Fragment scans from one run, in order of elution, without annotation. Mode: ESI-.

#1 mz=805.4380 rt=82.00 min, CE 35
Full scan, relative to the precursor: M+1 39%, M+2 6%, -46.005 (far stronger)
{"peaks": {"295.3055": 100, "329.4104": 67, "526.5949": 38, "279.2986": 18, "492.3495": 14, "296.2839": 12, "759.7081": 8, "743.5029": 8, "543.3420": 8, "508.5490": 7, "472.4191": 6, "766.8332": 5, "668.6185": 5, "527.4220": 5, "509.3564": 4}}

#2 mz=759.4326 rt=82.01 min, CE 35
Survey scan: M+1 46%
{"peaks": {"660.5296": 100, "661.4478": 34, "584.5107": 33, "742.6429": 21, "659.4813": 16, "634.2739": 13, "743.4637": 12, "585.5750": 10, "715.2648": 8, "718.4648": 7, "635.5284": 6, "741.9884": 6, "582.6850": 6, "705.7337": 4, "564.8266": 4, "536.3644": 4, "685.5187": 4, "701.5157": 4, "486.3400": 4, "662.4321": 4, "700.3904": 3, "634.8890": 3}}

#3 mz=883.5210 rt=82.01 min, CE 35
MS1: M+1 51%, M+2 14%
{"peaks": {"329.3481": 100, "832.5030": 47, "833.5821": 38, "784.2914": 32, "627.3900": 31, "465.2795": 30, "571.5178": 16, "553.3793": 16, "721.4407": 13, "255.2559": 9, "645.3857": 8, "859.8499": 6, "842.3937": 4}}

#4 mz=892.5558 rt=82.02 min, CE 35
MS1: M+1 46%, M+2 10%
{"peaks": {"833.5335": 100, "832.5762": 54, "762.5707": 21, "761.4108": 14}}

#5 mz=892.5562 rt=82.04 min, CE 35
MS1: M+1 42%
{"peaks": {"832.4875": 100, "761.5745": 26}}

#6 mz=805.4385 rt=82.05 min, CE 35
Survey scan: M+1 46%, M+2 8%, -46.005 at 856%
{"peaks": {"295.2715": 100, "329.2506": 55, "526.3608": 24, "296.3377": 15, "277.2842": 13, "330.2121": 6, "527.5376": 6, "758.1934": 4, "293.3661": 4, "759.1752": 4, "716.8784": 3}}

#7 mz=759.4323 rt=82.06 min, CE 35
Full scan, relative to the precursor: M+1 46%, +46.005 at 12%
{"peaks": {"660.5204": 100, "661.5993": 97, "584.4982": 62, "585.5228": 28, "743.5127": 26, "719.6279": 19, "635.4852": 18, "564.5221": 12, "742.2881": 12, "376.3764": 11, "659.5339": 11, "634.5074": 11, "718.6896": 11, "583.1574": 8, "654.5702": 8, "570.1501": 7, "662.3216": 6, "590.9057": 6, "655.6158": 6, "714.6542": 6, "565.7899": 5, "667.4396": 5}}

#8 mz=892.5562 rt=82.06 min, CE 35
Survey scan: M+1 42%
{"peaks": {"833.5993": 100, "832.6542": 37, "762.5876": 24, "761.6744": 12, "857.3058": 5}}

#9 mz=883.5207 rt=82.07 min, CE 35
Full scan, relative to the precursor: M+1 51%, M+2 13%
{"peaks": {"329.2809": 100, "832.4910": 67, "833.4929": 61, "465.3539": 49, "627.2305": 28, "721.5693": 18, "571.3690": 15, "255.2856": 11, "553.5508": 10, "784.3751": 9, "391.3929": 8, "837.4973": 7, "573.6302": 7, "725.4261": 4, "293.2194": 3}}

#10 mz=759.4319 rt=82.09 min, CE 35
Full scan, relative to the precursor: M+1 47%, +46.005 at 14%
{"peaks": {"659.5168": 100, "583.5695": 32, "741.4019": 10, "633.5644": 9, "563.3273": 7, "717.6102": 6, "409.3879": 4, "605.2177": 4, "625.6624": 3}}

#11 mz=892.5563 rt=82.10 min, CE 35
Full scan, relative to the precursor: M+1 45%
{"peaks": {"832.5096": 100, "761.5720": 22}}

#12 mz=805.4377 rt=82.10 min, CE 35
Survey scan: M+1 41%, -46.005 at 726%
{"peaks": {"296.3643": 100, "329.3112": 93, "526.5006": 68, "746.4016": 62, "759.6168": 57, "330.2960": 57, "508.5274": 44, "527.3386": 32, "597.1816": 26, "747.5896": 24, "760.3553": 22, "770.1064": 19, "787.4371": 19, "509.6003": 15, "702.7799": 14, "528.5645": 11, "524.7310": 11, "450.3599": 9, "725.6159": 9, "543.9714": 9, "754.1616": 8, "279.1110": 7}}

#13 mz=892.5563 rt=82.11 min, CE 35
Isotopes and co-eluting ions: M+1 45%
{"peaks": {"833.5768": 100, "832.6151": 66, "761.5410": 17, "762.6047": 16, "857.3022": 4}}

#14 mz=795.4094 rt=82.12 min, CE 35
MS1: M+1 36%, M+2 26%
{"peaks": {"748.4517": 100, "446.1434": 36, "777.4801": 35, "730.9847": 28, "749.3176": 27, "750.9656": 21, "495.3393": 20, "757.2468": 18, "381.1711": 15, "759.0499": 15, "676.6935": 14, "622.7973": 13, "280.0439": 10, "499.1152": 10, "767.2067": 9, "695.5484": 7, "435.3908": 7, "615.5907": 6, "464.2308": 6, "776.6667": 6, "426.8622": 6, "447.2596": 6}}

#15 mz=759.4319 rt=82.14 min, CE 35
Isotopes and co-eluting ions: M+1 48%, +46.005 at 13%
{"peaks": {"659.5717": 100, "583.5609": 29, "741.4321": 14, "633.4916": 11, "563.4833": 9, "683.6331": 7, "717.5645": 6, "653.4703": 5, "485.5566": 4, "625.4573": 4, "581.6179": 3}}

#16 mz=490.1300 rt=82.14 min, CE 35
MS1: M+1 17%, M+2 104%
{"peaks": {"454.1780": 100, "452.2220": 3}}

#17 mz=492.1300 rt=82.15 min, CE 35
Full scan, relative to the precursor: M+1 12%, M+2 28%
{"peaks": {"456.2203": 100, "454.2671": 53, "455.2439": 30}}

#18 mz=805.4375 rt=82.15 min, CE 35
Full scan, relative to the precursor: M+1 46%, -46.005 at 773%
{"peaks": {"295.2912": 100, "329.3025": 81, "527.4330": 54, "330.3777": 47, "788.2625": 42, "775.2911": 38, "746.7130": 25, "759.4750": 25, "745.6476": 16, "526.4944": 15, "343.2623": 14, "741.5187": 13, "770.6251": 13, "760.6605": 13, "510.2232": 11, "732.4699": 11, "465.3437": 10, "493.5726": 9, "777.0332": 9, "540.1204": 8, "700.2835": 7, "475.4780": 7}}

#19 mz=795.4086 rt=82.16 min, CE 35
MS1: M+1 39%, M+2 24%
{"peaks": {"748.5427": 100, "731.1378": 23, "777.9391": 20, "759.2950": 18, "592.3370": 16, "736.7737": 15, "776.5521": 14, "644.5536": 13, "463.2100": 13, "723.6161": 13, "777.2737": 13, "446.3050": 11, "450.3749": 11, "574.6281": 10, "553.5661": 8, "743.8578": 8, "635.4977": 7, "503.3417": 6, "502.1873": 6, "455.2992": 6, "519.3654": 6, "306.2840": 5}}

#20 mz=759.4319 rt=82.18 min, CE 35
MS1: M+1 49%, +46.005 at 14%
{"peaks": {"659.5469": 100, "583.4779": 28, "741.5330": 12, "717.4887": 10, "633.5199": 7, "563.4011": 6, "653.4206": 5, "683.5834": 4}}

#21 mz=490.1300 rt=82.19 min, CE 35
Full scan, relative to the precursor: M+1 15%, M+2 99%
{"peaks": {"454.2081": 100}}

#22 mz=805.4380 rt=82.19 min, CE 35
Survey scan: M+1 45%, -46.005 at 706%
{"peaks": {"329.3577": 100, "527.5010": 87, "331.3913": 79, "278.1754": 76, "509.5721": 49, "525.6904": 49, "746.5381": 45, "493.8990": 32, "330.2408": 32, "749.6519": 28, "791.5781": 26, "490.3547": 23, "745.7490": 23, "770.3358": 21, "732.6354": 21, "626.0393": 17, "307.2466": 15, "543.3763": 15, "645.8760": 14, "738.4843": 14, "465.5605": 11, "762.0405": 10}}

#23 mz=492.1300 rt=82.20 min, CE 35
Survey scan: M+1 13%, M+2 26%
{"peaks": {"456.3022": 100, "454.1857": 52, "455.3329": 27}}

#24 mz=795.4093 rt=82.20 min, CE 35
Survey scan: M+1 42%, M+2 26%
{"peaks": {"730.9877": 100, "749.8014": 74, "777.3885": 50, "759.6110": 47, "698.2698": 41, "464.4583": 40, "329.2629": 38, "758.3359": 31, "524.5087": 29, "732.7949": 27, "678.6431": 22, "658.8793": 22, "272.9550": 21, "379.0712": 20, "434.4833": 17, "776.6055": 14, "767.5831": 14, "236.0529": 14, "413.0096": 11, "735.4233": 11, "743.4622": 11, "269.1290": 11}}

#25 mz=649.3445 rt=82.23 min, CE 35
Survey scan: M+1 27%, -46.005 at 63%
{"peaks": {"603.2265": 100, "612.5770": 6, "341.2804": 4, "613.8060": 4}}

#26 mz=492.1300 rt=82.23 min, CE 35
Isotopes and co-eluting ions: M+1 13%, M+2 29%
{"peaks": {"456.2536": 100, "454.1856": 57, "455.3356": 18}}

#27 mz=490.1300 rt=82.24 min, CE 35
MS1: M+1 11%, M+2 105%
{"peaks": {"454.1749": 100}}

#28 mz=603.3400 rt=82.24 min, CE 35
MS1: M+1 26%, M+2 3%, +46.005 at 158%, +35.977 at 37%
{"peaks": {"341.1937": 100, "279.2419": 39, "323.1270": 22, "321.1282": 5}}

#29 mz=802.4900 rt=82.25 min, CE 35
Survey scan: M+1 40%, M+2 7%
{"peaks": {"293.2990": 100, "311.3842": 99, "329.3079": 99, "508.2932": 72, "741.6442": 35, "295.2149": 21, "784.3413": 19, "507.0376": 17, "496.9550": 16, "666.8984": 13, "291.1708": 13, "771.2628": 12, "343.2996": 11, "454.3130": 11, "728.7723": 10, "457.3336": 9, "327.2594": 9, "656.6361": 8, "540.3748": 7, "309.3826": 6, "732.7278": 6, "757.9410": 6}}

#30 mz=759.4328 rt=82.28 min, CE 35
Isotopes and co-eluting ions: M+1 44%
{"peaks": {"659.5115": 100, "660.5331": 41, "583.4971": 35, "741.4329": 17, "633.5554": 13, "584.5109": 11, "717.5617": 9, "563.4531": 9, "634.6004": 7, "564.5654": 4, "742.3730": 4}}

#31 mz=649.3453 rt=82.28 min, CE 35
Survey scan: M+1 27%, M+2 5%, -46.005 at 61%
{"peaks": {"603.1579": 100, "341.2098": 5}}

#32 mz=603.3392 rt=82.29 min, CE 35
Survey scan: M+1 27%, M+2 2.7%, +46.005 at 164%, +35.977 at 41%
{"peaks": {"341.1431": 100, "323.0989": 23}}

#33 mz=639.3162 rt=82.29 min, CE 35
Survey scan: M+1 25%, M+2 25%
{"peaks": {"341.2811": 100, "603.2302": 47, "323.1361": 18, "477.0189": 8, "621.8549": 7, "593.4075": 6, "563.4595": 5, "543.5378": 5, "621.1846": 5, "620.5573": 5, "594.7949": 4, "604.1448": 4, "333.1760": 4, "469.2399": 3}}

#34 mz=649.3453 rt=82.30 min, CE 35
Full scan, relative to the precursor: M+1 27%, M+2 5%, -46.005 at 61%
{"peaks": {"604.2884": 100, "603.6610": 16, "456.2595": 7, "341.1524": 7, "614.6351": 6, "342.1011": 5, "520.1478": 5, "496.4056": 4, "573.2117": 4, "556.1023": 4, "632.4744": 3}}

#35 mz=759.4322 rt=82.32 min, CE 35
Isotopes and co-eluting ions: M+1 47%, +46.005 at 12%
{"peaks": {"659.4654": 100, "660.5406": 70, "583.3008": 32, "584.4338": 21, "741.4854": 18, "717.6266": 16, "633.4796": 14, "563.5371": 9, "718.5663": 8, "742.4810": 8, "551.4435": 6, "634.4171": 5, "683.5836": 5, "699.5884": 4, "623.5032": 3, "564.5432": 3, "679.5082": 3}}

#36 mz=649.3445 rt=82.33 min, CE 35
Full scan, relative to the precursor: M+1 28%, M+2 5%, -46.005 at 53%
{"peaks": {"603.2770": 100, "341.1961": 3}}

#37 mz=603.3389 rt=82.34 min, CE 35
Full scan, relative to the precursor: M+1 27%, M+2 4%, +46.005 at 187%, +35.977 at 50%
{"peaks": {"341.1213": 100, "279.1936": 32, "323.1299": 22, "321.2190": 5}}

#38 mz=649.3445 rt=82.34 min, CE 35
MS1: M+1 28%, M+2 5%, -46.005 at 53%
{"peaks": {"604.2286": 100, "603.3510": 12, "612.4976": 4, "564.3235": 4, "613.4958": 3, "506.1344": 3, "341.1854": 3}}

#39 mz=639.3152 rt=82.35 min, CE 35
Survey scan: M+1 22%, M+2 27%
{"peaks": {"603.2739": 100, "341.1418": 88, "323.1976": 25, "621.4218": 13, "477.3164": 10, "279.2567": 5, "327.3066": 5, "591.1489": 4, "491.3663": 3, "541.5884": 3}}

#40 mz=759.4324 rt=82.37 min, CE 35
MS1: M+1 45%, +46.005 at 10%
{"peaks": {"659.5218": 100, "660.5665": 46, "583.4439": 32, "741.3660": 15, "584.5535": 10, "633.4815": 9, "717.4719": 6, "563.6143": 6, "742.4742": 6, "457.3372": 5, "634.4754": 5, "625.4357": 4, "653.5852": 4, "723.5139": 4, "718.5204": 3}}

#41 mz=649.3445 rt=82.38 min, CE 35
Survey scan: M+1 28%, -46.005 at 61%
{"peaks": {"604.3002": 100, "613.5261": 10, "523.2784": 3}}

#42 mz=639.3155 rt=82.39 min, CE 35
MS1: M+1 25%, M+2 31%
{"peaks": {"603.3190": 100, "341.1897": 75, "323.1686": 24, "279.3318": 12, "593.3656": 6, "620.8474": 5, "565.1426": 5, "616.7925": 4, "621.8177": 4, "519.2932": 3}}

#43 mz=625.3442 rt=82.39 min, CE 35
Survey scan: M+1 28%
{"peaks": {"579.3037": 100, "341.2335": 38, "323.1197": 11, "578.6507": 4, "606.7133": 3}}

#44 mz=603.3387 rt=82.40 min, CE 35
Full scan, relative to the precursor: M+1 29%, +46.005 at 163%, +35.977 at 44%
{"peaks": {"341.1568": 100, "279.2852": 22, "323.1620": 21, "342.2188": 15, "280.2160": 8, "324.1169": 5, "321.2321": 4}}

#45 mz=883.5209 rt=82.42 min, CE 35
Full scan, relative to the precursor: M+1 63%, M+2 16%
{"peaks": {"832.5117": 100, "833.6457": 76, "465.3130": 69, "627.4907": 60, "571.3627": 45, "552.9724": 24, "391.2932": 19, "784.4687": 18, "721.4120": 14, "553.6066": 10, "297.1550": 8, "807.3147": 7, "825.4779": 6, "831.5738": 5, "563.2916": 5, "330.1971": 4, "681.3780": 4, "725.4033": 3, "815.2621": 3, "499.5580": 3}}

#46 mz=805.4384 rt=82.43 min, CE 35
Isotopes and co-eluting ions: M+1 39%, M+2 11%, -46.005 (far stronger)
{"peaks": {"295.2732": 100, "329.3495": 86, "526.4643": 28, "330.3033": 26, "277.2226": 19, "533.0892": 11, "745.4291": 11, "744.7335": 11, "759.8696": 10, "712.7919": 8, "312.2816": 8, "607.3211": 7, "279.3507": 7, "485.4612": 6, "313.0693": 5, "278.2304": 5, "293.1608": 5, "474.0973": 4, "527.5748": 4, "758.8808": 3, "503.4075": 3, "491.4481": 3}}

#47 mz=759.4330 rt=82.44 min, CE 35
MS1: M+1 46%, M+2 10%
{"peaks": {"660.4498": 100, "584.5635": 32, "661.6765": 28, "684.3412": 17, "742.5070": 14, "718.4418": 14, "583.5640": 12, "719.4472": 9, "564.4683": 9, "673.5804": 9, "500.2780": 7, "654.3034": 7, "635.7278": 7, "582.3209": 7, "743.4016": 7, "659.3398": 6, "625.8199": 6, "465.3472": 5, "634.3727": 5, "609.7827": 5, "700.3345": 5, "696.7566": 5}}

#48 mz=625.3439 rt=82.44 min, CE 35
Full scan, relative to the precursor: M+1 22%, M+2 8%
{"peaks": {"579.2250": 100, "341.2605": 26, "323.1936": 4, "607.2159": 4}}

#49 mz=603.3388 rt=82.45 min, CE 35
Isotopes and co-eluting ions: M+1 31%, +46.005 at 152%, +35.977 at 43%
{"peaks": {"341.1678": 100, "279.3018": 38, "323.1161": 28, "342.2177": 24, "280.3509": 9, "324.0441": 5, "321.1479": 4, "568.4476": 3, "293.3217": 3}}

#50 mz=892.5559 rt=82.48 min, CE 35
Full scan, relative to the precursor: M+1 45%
{"peaks": {"832.6008": 100, "761.5108": 30}}

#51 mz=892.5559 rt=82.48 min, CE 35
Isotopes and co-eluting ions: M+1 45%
{"peaks": {"833.6485": 100, "832.6723": 39, "762.6000": 21, "761.4201": 12}}

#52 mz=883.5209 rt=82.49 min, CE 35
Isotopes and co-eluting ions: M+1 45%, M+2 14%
{"peaks": {"329.2950": 100, "833.5665": 45, "832.6171": 42, "465.3147": 33, "627.3900": 25, "571.3567": 16, "553.3257": 12, "255.1771": 11, "721.6545": 8, "649.2706": 5, "391.2727": 5, "784.5188": 4, "839.4893": 3, "483.4720": 3}}

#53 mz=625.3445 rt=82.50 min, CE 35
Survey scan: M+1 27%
{"peaks": {"579.2521": 100, "341.1318": 37, "323.2170": 4, "607.0028": 4, "607.6370": 4}}

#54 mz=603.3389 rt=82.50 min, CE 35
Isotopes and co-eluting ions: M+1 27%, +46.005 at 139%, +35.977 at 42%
{"peaks": {"341.1110": 100, "279.3249": 30, "342.1548": 18, "323.2238": 17, "324.1707": 5, "321.1543": 4, "568.4344": 3}}

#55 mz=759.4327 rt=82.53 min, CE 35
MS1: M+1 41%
{"peaks": {"659.5610": 100, "583.4319": 23, "717.6508": 9, "741.1938": 9, "633.6039": 8, "655.6581": 5, "712.6169": 4, "603.1603": 3, "497.2131": 3}}

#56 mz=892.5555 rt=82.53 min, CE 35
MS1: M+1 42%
{"peaks": {"832.5049": 100, "761.4699": 20, "775.6266": 3}}

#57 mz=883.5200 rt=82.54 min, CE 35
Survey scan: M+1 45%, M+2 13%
{"peaks": {"329.3519": 100, "833.5660": 76, "832.4946": 66, "627.4453": 42, "465.3987": 39, "391.3907": 21, "571.5449": 18, "553.4398": 13, "721.5478": 10, "784.5510": 10, "297.2716": 10, "631.9763": 10, "255.2054": 7, "311.2430": 5, "496.2106": 3, "695.5684": 3}}

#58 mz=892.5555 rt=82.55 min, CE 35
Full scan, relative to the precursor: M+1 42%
{"peaks": {"833.5790": 100, "832.6428": 37, "762.5621": 16, "761.6866": 13}}

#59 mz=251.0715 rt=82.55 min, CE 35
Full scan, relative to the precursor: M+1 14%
{"peaks": {"214.8884": 100, "207.1027": 47, "223.1113": 43, "222.0929": 35, "233.1568": 33, "169.1171": 27, "212.9071": 20, "208.0962": 19, "190.9552": 15, "230.9973": 13, "148.8662": 11, "205.9112": 10, "223.9602": 8, "111.0509": 7, "173.1258": 5, "220.8002": 5, "92.9049": 4, "177.2057": 4, "137.0592": 4}}

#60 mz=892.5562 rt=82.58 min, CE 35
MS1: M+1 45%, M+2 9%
{"peaks": {"832.5338": 100, "761.5128": 21}}

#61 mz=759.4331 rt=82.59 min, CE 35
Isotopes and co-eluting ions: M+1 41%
{"peaks": {"659.5609": 100, "741.4453": 26, "583.7373": 12, "457.5531": 11, "447.3763": 9, "671.5443": 7, "633.5015": 6, "535.3550": 5, "581.4096": 5, "720.6791": 5, "676.6013": 4, "660.7753": 4, "551.9584": 3}}

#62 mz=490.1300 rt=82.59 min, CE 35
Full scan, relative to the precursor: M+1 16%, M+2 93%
{"peaks": {"454.1988": 100, "455.3855": 3}}

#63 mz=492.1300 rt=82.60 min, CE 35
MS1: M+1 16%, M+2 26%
{"peaks": {"456.2233": 100, "454.2418": 49, "455.2495": 18, "457.0703": 3}}

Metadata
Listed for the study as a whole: food metagenome, blank sample
Instrument: LTQ-FT (Thermo Fisher Scientific)
Sample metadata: organism: food metagenome; food: Tofu
Data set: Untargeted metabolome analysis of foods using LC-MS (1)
